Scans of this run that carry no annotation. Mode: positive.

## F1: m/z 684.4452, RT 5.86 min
- Dominant: 117.0905, 103.0739, 369.2547, 420.1622
- Major: 104.0760, 528.2921, 177.1374, 313.1318, 301.2130, 670.1239, 323.7331, 121.1284, 87.0830, 463.2850, 552.8146, 646.4265, 313.2198, 249.1694, 355.2250, 101.0615, 237.1323, 548.3462

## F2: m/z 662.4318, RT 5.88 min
- Dominant: 117.0926, 103.0757, 147.1015
- Major: 133.0845, 135.1021, 281.6880, 502.0009, 659.3813, 172.1070, 619.2285, 491.8135, 191.1255, 177.1261, 206.1449, 232.1696, 635.2437, 447.2453, 488.9001, 538.1040, 216.1480, 546.9822, 267.1796

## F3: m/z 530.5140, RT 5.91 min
- Dominant: 507.5002, 133.0837, 519.0047, 498.4936
- Major: 318.0837, 220.1432, 131.1050, 479.8081, 442.4831, 519.2815, 469.1486, 523.2974, 377.3553, 494.1438, 272.1543, 137.0026, 510.3135, 516.5071, 453.3134, 117.0909, 147.0980, 141.0536

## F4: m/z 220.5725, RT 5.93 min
- Dominant: 215.0217, 105.0343
- Major: 197.0213
- Minor: 173.9281, 106.0353, 163.0865, 117.0896, 186.0461, 196.9605, 216.0269, 160.9883, 161.0173, 209.0653

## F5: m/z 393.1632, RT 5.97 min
- Dominant: 331.2148, 391.2409, 287.1938, 298.2444, 261.1779
- Major: 377.2004, 149.0251, 393.1653, 351.2739, 136.0063, 99.0432, 240.0612, 350.0497, 284.0617, 276.8960, 297.2520, 259.1801, 349.2426, 247.1070, 136.0829, 279.1880, 378.1865

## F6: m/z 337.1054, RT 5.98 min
- Dominant: 279.1271, 225.0836, 295.2224, 335.2234, 329.8796, 312.3798, 163.1478, 335.1892, 169.1204, 335.2706, 263.1767
- Major: 299.2010, 172.1142

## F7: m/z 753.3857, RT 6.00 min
- Dominant: 399.1769
- Major: 400.1807, 751.3942, 749.4103, 424.2198, 294.2086, 147.1035, 604.2762
- Minor: 199.0991, 355.9147, 170.1935, 644.0032, 664.9619, 331.2144, 333.2137, 739.3882, 179.1270, 383.1650, 689.4325, 531.3833, 259.0880, 411.1675

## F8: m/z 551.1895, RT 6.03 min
- Dominant: 117.0913, 149.0565, 526.9903, 93.0698
- Major: 527.9833, 411.1780, 127.1493, 339.2271, 548.3640, 267.1350, 503.5045, 225.1545, 416.9759, 123.0403, 321.1815, 205.1452, 536.9933, 549.2943, 299.0604, 371.2255, 475.2179, 476.3084

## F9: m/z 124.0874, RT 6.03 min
- Dominant: 124.0858
- Minor: 83.0480

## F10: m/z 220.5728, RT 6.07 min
- Dominant: 105.0334, 215.0237
- Major: 179.0028, 218.0684
- Minor: 209.0664, 161.0970, 216.0269, 160.9916, 197.0110, 163.0753, 151.0370, 198.1403, 149.0130, 164.0621, 164.9875, 180.9967
- Trace: 130.0350

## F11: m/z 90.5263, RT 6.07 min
- Dominant: 88.0226, 79.0151

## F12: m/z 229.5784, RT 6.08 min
- Dominant: 105.0337, 215.0226, 197.0169
- Major: 218.0691, 168.9268, 179.0012, 211.9523
- Minor: 135.1255, 199.0216, 210.0687

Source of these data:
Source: Homo sapiens
MS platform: maXis
Preparation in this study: Skin swabbed with moist swab (50% ethanol), extracted in ethanol-water 1:1, internal standards sulfadimethoxine and sulfachloropyridazine; reverse phase C18, ESI positive, maXis QTOF.
Sample: extract: ethanol-water 1:1; material: facial skin swab; method: C18 reverse phase, ESI positive, maXis; clinical group: healthy
Dataset: Shiseido skin samples
MassIVE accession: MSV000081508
